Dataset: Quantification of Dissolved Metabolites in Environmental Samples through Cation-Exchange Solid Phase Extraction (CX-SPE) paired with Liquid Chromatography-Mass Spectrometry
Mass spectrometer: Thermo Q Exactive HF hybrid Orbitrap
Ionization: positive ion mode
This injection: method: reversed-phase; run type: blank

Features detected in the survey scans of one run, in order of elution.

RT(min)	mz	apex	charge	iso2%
4.62	220.097	8.4e4	-	-
4.62	177.091	1.3e5	-	-
4.63	328.100	1.7e5	1	-
4.65	147.044	1.8e5	-	-
4.65	139.112	1.0e5	-	-
4.65	165.055	2.1e5	-	-
4.67	188.563	3.9e5	-	-
4.67	182.129	2.2e5	-	-
4.67	180.138	1.8e5	-	-
4.67	246.149	1.5e5	-	-
4.67	304.064	9.3e4	-	-
4.68	298.144	2.7e5	1	-
4.68	180.102	2.6e5	-	-
4.68	306.116	1.5e5	-	-
4.68	150.091	1.5e5	-	-
4.68	161.060	3.7e5	1	-
4.69	147.080	1.1e5	-	-
4.69	163.039	9.3e4	-	-
4.71	197.117	2.5e5	-	-
4.71	102.533	2.4e5	-	-
4.72	195.102	5.0e5	1	-
4.73	152.036	9.1e4	-	-
4.73	350.082	1.1e5	-	-
4.74	191.070	1.8e5	-	-
4.74	149.060	1.5e5	-	-
4.74	121.029	1.0e5	-	-
4.74	257.186	9.1e4	-	-
4.74	245.067	8.6e4	-	-
4.74	109.102	2.0e5	-	-
4.74	212.128	9.0e4	-	-
4.75	176.107	1.2e5	-	-
4.76	294.207	1.2e5	-	-
4.76	148.076	4.6e5	1	-
4.76	190.050	1.7e5	-	-
4.77	447.347	7.9e4	-	-
4.78	155.107	1.4e5	-	-
4.78	326.233	9.1e4	-	-
4.78	166.080	1.3e5	-	-
4.79	318.170	7.6e4	-	-
4.79	162.091	3.2e5	-	-
4.79	264.196	1.1e5	-	-
4.79	161.073	7.6e4	-	-
4.80	143.073	3.6e5	1	-
4.80	216.159	3.5e5	1	-
4.80	161.060	2.8e5	-	-
4.81	319.144	7.6e4	-	-
4.82	134.071	5.1e5	1	-
4.82	173.060	8.0e4	-	-
4.82	342.080	3.1e5	1	-
4.82	350.082	2.0e5	-	-
4.82	224.554	8.7e4	-	-
4.82	245.067	8.6e4	-	-
4.83	344.095	7.8e4	-	-
4.84	206.081	2.1e5	-	-
4.84	308.222	8.6e4	-	-
4.85	147.044	2.5e5	-	-
4.86	197.117	1.7e5	-	-
4.87	134.090	3.5e5	-	-
4.87	190.050	1.3e5	-	-
4.88	163.075	2.0e5	-	-
4.88	183.111	1.0e5	-	-
4.88	138.995	9.7e4	-	-
4.89	204.136	2.3e5	-	-
4.89	172.071	2.0e5	-	-
4.89	108.081	1.6e5	-	-
4.89	107.086	1.3e5	-	-
4.89	314.175	1.4e5	-	-
4.89	222.496	1.1e5	-	-
4.89	150.128	8.7e4	-	-
4.90	183.151	2.3e5	-	-
4.90	266.061	1.2e5	-	-
4.90	292.092	1.1e5	-	-
4.90	148.552	1.1e5	-	-
4.90	122.089	2.9e5	-	-
4.90	139.547	2.8e5	-	-
4.90	237.083	2.2e5	-	-
4.90	248.165	1.8e5	1	-
4.90	200.075	1.1e5	-	-
4.90	143.066	1.0e5	-	-
4.90	220.589	9.4e4	-	-
4.91	160.060	3.7e5	2	-
4.91	151.556	3.4e5	-	-
4.91	122.097	2.6e5	-	-
4.91	301.102	2.6e5	-	-
4.91	296.052	1.4e5	-	-
4.91	163.579	1.3e5	-	-
4.91	317.075	1.2e5	-	-
4.91	440.171	9.7e4	-	-
4.91	137.112	9.7e4	-	-
4.91	342.129	9.5e4	-	-
4.91	130.541	9.1e4	-	-
4.91	152.071	8.1e4	-	-
4.91	123.104	8.1e4	-	-
4.91	123.097	7.9e4	-	-
4.91	151.091	4.1e5	-	-
4.91	154.123	2.6e5	-	-
4.91	141.051	1.8e5	-	-
4.91	123.117	1.2e5	-	-
4.91	159.041	9.0e4	-	-
4.91	399.144	8.6e4	-	-
4.91	132.078	8.6e4	-	-
4.91	390.033	8.5e4	-	-
4.92	193.131	3.3e5	-	-
4.92	194.975	1.2e5	-	-
4.92	150.552	1.9e5	-	-
4.92	172.146	1.8e5	-	-
4.92	124.076	1.1e5	-	-
4.92	178.550	9.6e4	-	-
4.92	352.296	9.3e4	-	-
4.92	150.085	9.2e4	-	-
4.94	288.196	4.0e5	1	-
4.94	334.201	2.8e5	-	-
4.94	326.085	2.6e5	1	-
4.94	190.058	9.1e4	-	-
4.95	447.347	7.6e4	-	-
4.95	273.127	2.3e5	-	-
4.95	218.081	2.0e5	-	-
4.96	274.201	1.5e5	-	-
4.96	313.141	1.3e5	-	-
4.96	225.196	1.2e5	-	-
4.96	302.175	9.9e4	-	-
4.96	192.102	8.7e4	-	-
4.96	250.051	1.1e5	-	-
4.96	181.086	9.9e4	-	-
4.96	232.133	9.7e4	-	-
4.96	133.065	9.7e4	-	-
4.97	156.138	1.6e5	-	-
4.97	211.079	1.0e5	-	-
4.98	248.128	1.1e5	-	-
4.98	298.144	4.9e5	1	-
4.98	330.206	1.1e5	-	-
4.99	131.049	1.9e5	-	-
4.99	137.060	2.4e5	-	-
5.00	178.086	1.6e5	-	-
5.00	169.544	1.2e5	-	-
5.00	194.118	3.5e5	-	-
5.00	195.065	1.9e5	-	-
5.01	155.053	1.6e5	-	-
5.02	181.068	3.4e5	-	-
5.02	192.976	1.8e5	-	-
5.02	207.102	1.2e5	-	-
5.02	153.033	1.1e5	-	-
5.02	342.170	1.0e5	-	-
5.02	222.076	7.9e4	-	-
5.03	250.180	2.5e5	1	-
5.03	224.128	1.5e5	-	-
5.05	164.067	3.6e5	-	-
5.05	143.073	2.3e5	-	-
5.05	221.117	1.6e5	-	-
5.05	220.097	9.9e4	-	-
5.05	354.285	3.5e5	1	-
5.05	324.238	2.5e5	1	-
5.06	188.563	4.4e5	-	-
5.06	225.112	8.2e4	-	-
5.06	329.194	2.6e5	1	-
5.06	288.160	1.0e5	-	-
5.07	229.126	8.9e4	-	-
5.07	157.043	1.2e5	-	-
5.07	393.180	1.1e5	-	-
5.07	200.071	8.9e4	-	-
5.08	211.079	1.2e5	-	-
5.08	326.085	7.9e4	-	-
5.09	189.091	7.8e4	-	-
5.10	289.199	1.4e5	-	-
5.10	190.086	7.9e4	-	-
5.11	184.161	2.1e5	-	-
5.11	195.065	1.9e5	-	-
5.11	233.117	1.0e5	-	-
5.11	206.081	9.0e4	-	-
5.11	339.109	7.7e4	-	-
5.11	263.037	7.7e4	-	-
5.11	188.563	4.1e5	-	-
5.11	210.205	2.0e5	-	-
5.11	363.301	1.9e5	1	-
5.11	165.091	1.7e5	-	-
5.11	342.080	1.2e5	-	-
5.11	203.070	8.0e4	-	-
5.12	111.044	7.8e4	-	-
5.12	171.102	3.7e5	-	-
5.12	221.060	3.2e5	-	-
5.12	284.058	1.3e5	-	-
5.12	111.985	8.4e4	-	-
5.13	268.086	4.2e5	1	-
5.13	175.573	4.2e5	2	-
5.13	189.112	3.7e5	1	-
5.13	309.112	3.1e5	-	-
5.13	125.096	1.8e5	-	-
5.13	241.088	8.1e4	-	-
5.13	152.017	4.3e5	1	-
5.13	202.050	1.2e5	-	-
5.14	360.181	8.9e4	-	-
5.14	177.091	2.7e5	-	-
5.15	236.165	2.0e5	-	-
5.15	300.069	9.7e4	-	-
5.15	227.983	8.9e4	-	-
5.15	199.988	4.6e5	-	-
5.15	213.160	1.4e5	-	-
5.15	137.988	8.8e4	-	-
5.16	192.066	2.9e5	-	-
5.16	217.089	1.8e5	-	-
5.16	186.091	7.7e4	-	-
5.17	214.144	3.2e5	1	-
5.17	150.128	1.4e5	-	-
5.17	165.151	9.2e4	-	-
5.19	188.563	3.9e5	-	-
5.19	224.165	2.3e5	1	-
5.19	209.117	1.9e5	-	-
5.19	340.233	8.4e4	-	-
5.20	161.060	3.1e5	1	-
5.20	278.212	1.2e5	-	-
5.20	344.095	8.3e4	-	-
5.20	193.086	8.6e4	-	-
5.20	218.118	7.6e4	-	-
5.21	221.081	7.9e4	-	-
5.22	161.565	1.7e5	-	-
5.22	147.044	1.2e5	-	-
5.22	229.086	1.2e5	-	-
5.22	189.091	9.2e4	-	-
5.23	231.048	4.1e5	1	-
5.23	324.123	2.9e5	1	-
5.23	207.102	1.1e5	-	-
5.25	217.089	1.5e5	-	-
5.25	181.068	2.4e5	-	-
5.25	330.170	9.4e4	-	-
5.25	247.133	9.4e4	-	-
5.25	222.076	8.8e4	-	-
5.25	296.128	7.6e4	-	-
5.26	191.107	4.4e5	1	-
5.26	198.058	1.4e5	-	-
5.26	252.091	1.2e5	-	-
5.26	151.075	4.3e5	-	-
5.26	147.062	1.4e5	-	-
5.27	192.102	7.9e4	-	-
5.27	350.082	3.3e5	1	-
5.27	192.065	2.4e5	-	-
5.27	233.061	1.3e5	-	-
5.27	224.554	8.8e4	-	-
5.27	147.080	8.3e4	-	-
5.28	167.575	1.1e5	-	-
5.28	109.102	1.3e5	-	-
5.29	202.144	1.6e5	-	-
5.29	175.075	1.4e5	-	-
5.29	447.347	1.3e5	-	-
5.30	233.157	4.1e5	1	-
5.30	219.065	1.1e5	-	-
5.31	238.180	1.8e5	-	-
5.32	156.059	2.2e5	-	-
5.32	316.154	1.1e5	-	-
5.33	211.097	2.4e5	-	-
5.33	248.165	4.0e5	1	-
5.33	209.117	3.1e5	-	-
5.33	105.034	1.3e5	-	-
5.33	159.080	1.2e5	-	-
5.33	351.108	8.3e4	-	-
5.34	165.091	5.2e5	1	-
5.34	188.563	3.8e5	-	-
5.34	198.004	1.6e5	-	-
5.34	256.154	1.4e5	-	-
5.34	238.053	1.2e5	-	-
5.34	314.175	9.0e4	-	-
5.34	350.082	3.7e5	1	-
5.34	245.067	1.4e5	-	-
5.34	344.095	9.6e4	-	-
5.35	177.055	5.0e5	1	-
5.35	265.144	1.1e5	-	-
5.35	155.991	9.5e4	-	-
5.35	206.118	1.6e5	-	-
5.35	228.102	1.1e5	-	-
5.36	181.122	1.4e5	-	-
5.36	139.112	1.5e5	-	-
5.36	221.117	1.2e5	-	-
5.36	342.116	9.8e4	-	-
5.37	157.122	1.4e5	-	-
5.37	260.128	1.2e5	-	-
5.39	217.089	1.5e5	-	-
5.39	123.097	8.7e4	-	-
5.39	312.160	7.7e4	-	-
5.40	302.115	2.1e5	-	-
5.40	169.977	1.8e5	-	-
5.40	276.159	8.7e4	-	-
5.41	192.065	1.4e5	-	-
5.41	261.058	8.2e4	-	-
5.41	188.563	4.2e5	-	-
5.41	176.554	2.4e5	-	-
5.42	174.055	3.1e5	-	-
5.43	162.555	1.7e5	2	-
5.43	213.146	1.2e5	-	-
5.43	236.222	9.2e4	-	-
5.43	191.164	2.1e5	-	-
5.43	250.144	1.8e5	-	-
5.43	206.094	1.6e5	-	-
5.43	395.216	1.2e5	-	-
5.43	183.068	8.3e4	-	-
5.44	145.065	4.2e5	1	-
5.44	294.206	1.8e5	-	-
5.44	418.291	1.4e5	-	-
5.44	154.094	1.2e5	-	-
5.44	257.579	9.4e4	-	-
5.44	398.182	9.1e4	-	-
5.44	142.041	8.2e4	-	-
5.44	151.075	5.2e5	1	-
5.44	205.086	1.9e5	-	-
5.44	176.107	1.4e5	-	-
5.44	222.113	1.1e5	-	-
5.44	188.071	1.1e5	-	-
5.45	181.068	1.8e5	-	-
5.46	266.175	2.0e5	-	-
5.46	155.994	1.6e5	-	-
5.46	101.985	1.2e5	-	-
5.46	210.113	8.3e4	-	-
5.47	342.116	1.1e5	-	-
5.48	186.091	1.3e5	-	-
5.48	278.175	1.0e5	-	-
5.48	200.107	4.2e5	1	-
5.48	194.063	1.8e5	-	-
5.48	249.112	1.3e5	-	-
5.49	180.048	8.7e4	-	-
5.49	188.107	1.8e5	-	-
5.50	185.557	1.5e5	-	-
5.50	329.081	7.9e4	-	-
5.51	180.138	1.1e5	-	-
5.51	136.022	2.4e5	-	-
5.51	246.149	1.8e5	-	-
5.51	179.070	1.4e5	-	-
5.51	228.160	9.3e4	-	-
5.52	197.063	3.9e5	-	-
5.52	193.086	1.0e5	-	-
5.52	181.086	9.6e4	-	-
5.53	391.284	3.7e5	-	-
5.53	447.347	1.8e5	-	-
5.53	105.034	1.8e5	-	-
5.53	228.105	1.7e5	-	-
5.53	147.080	1.5e5	-	-
5.53	175.075	4.9e5	1	-
5.53	228.138	1.1e5	-	-
5.54	161.060	2.6e5	-	-
5.54	169.068	1.2e5	-	-
5.54	276.196	1.2e5	-	-
5.55	211.079	1.5e5	-	-
5.55	216.066	8.3e4	-	-
5.57	204.066	2.2e5	-	-
5.58	177.055	2.1e5	-	-
5.58	353.124	1.8e5	-	-
5.58	124.041	1.2e5	-	-
5.59	264.067	2.3e5	-	-
5.59	266.064	1.4e5	-	-
5.59	232.154	1.4e5	-	-
5.59	252.159	1.3e5	-	-
5.59	348.217	1.1e5	-	-
5.59	215.082	8.1e4	-	-
5.60	177.091	3.9e5	1	-
5.60	188.563	3.8e5	-	-
5.60	308.128	3.0e5	1	-
5.60	207.065	1.3e5	-	-
5.60	159.080	1.0e5	-	-
5.60	165.091	2.3e5	-	-
5.60	209.107	1.3e5	-	-
5.61	213.089	2.3e5	-	-
5.62	220.097	2.1e5	-	-
5.62	170.063	9.1e4	-	-
5.62	188.563	3.6e5	-	-
5.62	221.117	1.1e5	-	-
5.63	260.165	9.6e4	-	-
5.64	144.138	1.9e5	-	-
5.64	217.089	1.5e5	-	-
5.64	181.122	1.5e5	-	-
5.64	172.133	8.3e4	-	-
5.65	176.554	2.1e5	-	-
5.66	211.079	4.7e5	1	-
5.66	220.133	1.2e5	-	-
5.66	234.112	1.1e5	-	-
5.66	166.086	8.1e4	-	-
5.67	202.123	5.0e5	1	-
5.67	286.147	1.1e5	-	-
5.68	293.066	1.1e5	-	-
5.68	105.034	8.6e4	-	-
5.69	341.080	2.4e5	-	-
5.70	324.217	1.6e5	1	-
5.70	190.123	3.9e5	1	-
5.70	468.090	2.3e5	1	-
5.70	124.112	9.8e4	-	-
5.70	373.038	7.6e4	-	-
5.71	427.064	2.1e5	-	-
5.72	267.141	1.9e5	1	-
5.72	453.344	1.1e5	-	-
5.73	189.091	1.2e5	-	-
5.73	288.196	1.1e5	-	-
5.73	197.063	1.3e5	-	-
5.74	253.050	1.9e5	1	-
5.74	215.110	8.4e4	-	-
5.75	203.070	1.6e5	-	-
5.75	195.084	2.0e5	-	-
5.77	223.133	1.6e5	-	-
5.77	158.154	9.2e4	-	-
5.77	326.175	1.3e5	-	-
5.78	292.227	9.6e4	-	-
5.78	109.065	8.8e4	-	-
5.79	179.070	5.2e5	-	-
5.79	188.563	4.1e5	-	-
5.79	207.065	3.1e5	1	-
